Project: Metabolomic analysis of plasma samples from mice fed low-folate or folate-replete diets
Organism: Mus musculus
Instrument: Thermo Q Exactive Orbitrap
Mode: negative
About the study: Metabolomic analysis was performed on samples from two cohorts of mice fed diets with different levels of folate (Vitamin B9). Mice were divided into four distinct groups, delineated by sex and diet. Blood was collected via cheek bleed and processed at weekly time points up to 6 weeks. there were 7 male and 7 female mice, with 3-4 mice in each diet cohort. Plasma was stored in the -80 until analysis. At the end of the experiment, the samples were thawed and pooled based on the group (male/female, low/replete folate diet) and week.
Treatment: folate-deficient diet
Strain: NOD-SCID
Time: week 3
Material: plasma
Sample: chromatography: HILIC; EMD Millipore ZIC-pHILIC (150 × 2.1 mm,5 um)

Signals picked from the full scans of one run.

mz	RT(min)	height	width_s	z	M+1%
206.047	15.35	7.5e4	200	-	-
78.959	15.43	5.1e4	15	-	-
134.961	15.43	4.5e4	168	-	-
125.900	15.49	6.9e4	18	-	-
809.762	15.49	4.2e4	18	-	-
809.261	15.55	4.6e4	18	-	-
121.030	15.61	2.8e5	46	-	-
90.972	15.61	1.1e5	321	-	-
125.900	15.66	6.7e4	10	-	-
294.889	15.66	4.6e4	153	-	-
337.899	15.68	4.8e4	104	-	-
139.007	15.74	3.3e5	165	1	5
370.870	15.74	8.5e4	99	-	-
396.866	15.74	6.0e4	19	-	-
78.959	15.74	4.5e4	7	-	-
292.892	15.76	3.1e5	173	-	-
336.899	15.76	1.8e5	137	-	-
484.881	15.76	8.5e4	28	-	-
467.142	15.76	5.8e4	84	-	-
135.945	15.76	5.7e4	74	-	-
254.982	15.78	3.5e5	13	1	9
406.904	15.78	2.8e5	114	1	22
260.874	15.78	2.7e5	17	-	-
208.935	15.78	1.5e5	134	-	-
286.913	15.78	7.9e4	122	-	-
118.942	15.78	4.2e4	22	-	-
282.856	15.80	1.1e5	19	-	-
158.926	15.80	9.4e4	18	-	-
78.959	15.80	5.2e4	48	-	-
335.903	15.80	4.8e4	126	-	-
91.022	15.82	4.6e5	35	-	-
125.900	15.82	6.3e4	5	-	-
174.963	15.82	6.1e4	226	-	-
210.932	15.82	5.3e4	126	-	-
474.844	15.82	4.5e4	18	1	27
318.859	15.84	1.8e5	16	-	-
340.841	15.84	5.3e4	17	-	-
411.091	15.88	5.2e4	81	-	-
328.926	15.94	1.7e5	192	-	-
170.997	15.96	3.0e5	174	-	-
125.900	16.02	7.5e4	23	-	-
293.892	16.02	6.5e4	159	-	-
310.903	16.14	1.9e5	173	-	-
233.925	16.14	1.6e5	207	-	-
311.902	16.14	4.5e4	161	-	-
174.955	16.16	2.4e5	224	-	-
94.993	16.18	1.6e5	115	-	-
265.149	16.24	4.7e4	156	-	-
125.900	16.28	6.9e4	5	-	-
121.030	16.34	2.7e5	28	-	-
234.922	16.42	1.0e5	203	-	-
125.900	16.52	6.6e4	24	-	-
114.937	16.54	5.0e4	108	-	-
313.932	16.54	4.2e4	127	-	-
91.022	16.56	4.4e5	19	-	-
392.865	16.58	5.8e4	178	-	-
156.944	16.60	1.5e5	209	-	-
121.030	16.66	2.8e5	21	-	-
91.022	16.77	4.3e5	35	-	-
173.958	16.77	3.6e5	225	-	-
155.947	16.77	1.8e5	225	-	-
336.869	16.79	5.2e4	94	-	-
156.952	16.85	3.9e4	206	-	-
250.948	16.87	1.2e5	191	-	-
156.955	16.89	7.8e4	196	-	-
414.847	16.89	5.1e4	154	1	24
125.900	16.91	6.7e4	29	-	-
222.916	17.17	9.0e4	182	-	-
314.887	17.19	1.1e5	185	-	-
172.970	17.27	7.0e4	166	-	-
116.960	17.29	4.2e4	312	-	-
320.897	17.31	7.9e4	194	-	-
154.960	17.37	7.7e4	172	-	-
125.900	17.37	6.6e4	23	-	-
254.920	17.41	8.1e4	128	-	-
180.959	17.43	1.1e5	194	-	-
328.880	17.47	4.1e4	47	-	-
246.930	17.49	1.0e5	69	-	-
376.862	17.49	5.7e4	64	-	-
262.909	17.49	5.6e4	98	-	-
204.914	17.51	1.4e5	115	-	-
224.916	17.51	5.0e4	105	-	-
354.880	17.53	4.9e4	96	-	-
178.935	17.55	4.9e4	97	-	-
244.906	17.57	1.4e5	56	-	-
312.012	17.57	7.8e4	91	-	-
377.984	17.57	4.6e4	58	-	-
310.878	17.59	1.1e5	36	-	-
312.902	17.59	4.3e4	58	-	-
350.871	17.61	9.7e4	13	-	-
416.843	17.61	7.8e4	8	-	-
417.977	17.61	4.4e4	19	-	-
434.857	17.63	6.0e4	10	-	-
540.821	17.63	5.8e4	7	-	-
456.836	17.63	5.8e4	7	-	-
418.867	17.63	4.5e4	6	-	-
336.890	17.63	4.5e4	6	-	-
331.895	17.63	4.3e4	8	-	-
384.877	17.65	1.2e5	7	-	-
356.886	17.65	6.2e4	7	-	-
640.783	17.65	4.5e4	8	-	-
351.891	17.65	4.3e4	7	-	-
344.878	17.65	4.1e4	6	-	-
409.868	17.65	4.0e4	8	-	-
123.902	17.67	2.2e5	145	-	-
408.856	17.67	6.9e4	8	-	-
417.863	17.67	5.6e4	11	-	-
841.724	17.67	5.3e4	6	-	-
515.832	17.67	4.6e4	6	-	-
673.771	17.67	3.9e4	6	-	-
125.900	17.69	8.1e4	14	-	-
852.718	17.69	4.9e4	5	-	-
799.732	17.69	3.9e4	8	-	-
767.752	17.71	3.9e4	7	-	-
789.409	17.73	3.3e5	6	-	-
895.373	17.73	1.5e5	13	-	-
803.075	17.73	9.2e4	6	-	-
838.731	17.73	7.6e4	6	-	-
944.029	17.73	5.4e4	6	-	-
683.777	17.73	4.4e4	6	-	-
754.422	17.75	1.1e5	6	-	-
825.063	17.75	7.6e4	6	-	-
873.384	17.79	1.9e5	25	-	-
167.961	17.81	1.8e5	17	-	-
101.989	17.81	1.0e5	16	-	-
124.002	17.81	8.4e4	7	-	-
102.990	17.81	6.5e4	6	-	-
184.973	17.83	1.0e5	18	-	-
266.930	17.83	8.2e4	9	-	-
94.983	17.83	6.1e4	8	-	-
162.969	17.85	4.7e5	5	-	-
838.063	17.85	3.0e5	15	-	-
739.262	17.85	2.9e5	12	-	-
122.963	17.85	2.2e5	12	-	-
378.887	17.85	1.1e5	9	-	-
194.940	17.85	7.5e4	9	-	-
480.854	17.87	3.6e5	17	-	-
719.267	17.87	2.9e5	16	-	-
686.281	17.87	2.3e5	18	2	81
613.301	17.87	2.2e5	18	-	-
122.971	17.87	2.0e5	20	-	-
772.751	17.87	1.7e5	17	-	-
356.905	17.87	1.5e5	17	-	-
168.962	17.87	1.5e5	15	-	-
468.856	17.87	1.3e5	10	-	-
527.331	17.87	1.3e5	14	-	-
335.059	17.87	1.1e5	15	-	-
228.838	17.87	1.1e5	7	-	-
189.008	17.87	1.0e5	21	-	-
720.770	17.87	9.5e4	7	-	-
228.894	17.87	9.2e4	12	-	-
100.219	17.87	8.7e4	17	-	-
874.050	17.87	8.3e4	7	-	-
877.714	17.89	4.9e5	25	1	19
758.759	17.89	4.7e5	14	-	-
190.955	17.89	3.7e5	14	-	-
162.966	17.89	3.6e5	17	-	-
294.922	17.89	2.8e5	20	-	-
825.232	17.89	2.2e5	16	-	-
100.002	17.89	2.2e5	14	-	-
362.892	17.89	2.0e5	14	-	-
162.951	17.89	1.8e5	17	-	-
164.978	17.89	1.6e5	22	-	-
162.907	17.89	1.5e5	15	-	-
103.414	17.89	1.2e5	15	-	-
184.964	17.89	1.1e5	6	-	-
454.353	17.89	9.1e4	18	-	-
103.412	17.89	6.1e4	16	-	-
860.052	17.91	3.8e5	10	-	-
303.910	17.91	3.3e5	9	-	-
767.419	17.91	3.3e5	16	-	-
560.318	17.91	3.3e5	15	2	55
482.872	17.91	3.1e5	14	-	-
732.096	17.91	2.9e5	8	-	-
296.920	17.91	2.3e5	18	-	-
156.955	17.91	2.2e5	14	-	-
792.246	17.91	2.0e5	17	2	71
760.758	17.91	1.7e5	15	-	-
237.933	17.91	1.7e5	14	-	-
878.215	17.91	1.6e5	13	2	56
402.885	17.91	1.1e5	16	-	-
162.975	17.91	9.3e4	14	-	-
83.726	17.91	9.2e4	17	-	-
73.728	17.91	9.1e4	14	-	-
82.087	17.91	8.2e4	7	-	-
162.983	17.91	7.8e4	9	-	-
73.978	17.91	7.3e4	6	-	-
802.742	17.93	4.5e5	20	-	-
277.925	17.93	4.3e5	17	-	-
754.087	17.93	3.5e5	17	-	-
91.640	17.93	3.3e5	15	-	-
171.961	17.93	3.2e5	18	-	-
182.989	17.93	2.3e5	25	-	-
389.878	17.93	2.1e5	13	-	-
580.314	17.93	1.9e5	14	2	81
845.229	17.93	1.8e5	18	2	76
163.017	17.93	1.6e5	9	-	-
343.898	17.93	1.6e5	15	-	-
79.865	17.93	1.5e5	16	-	-
372.894	17.93	1.5e5	16	-	-
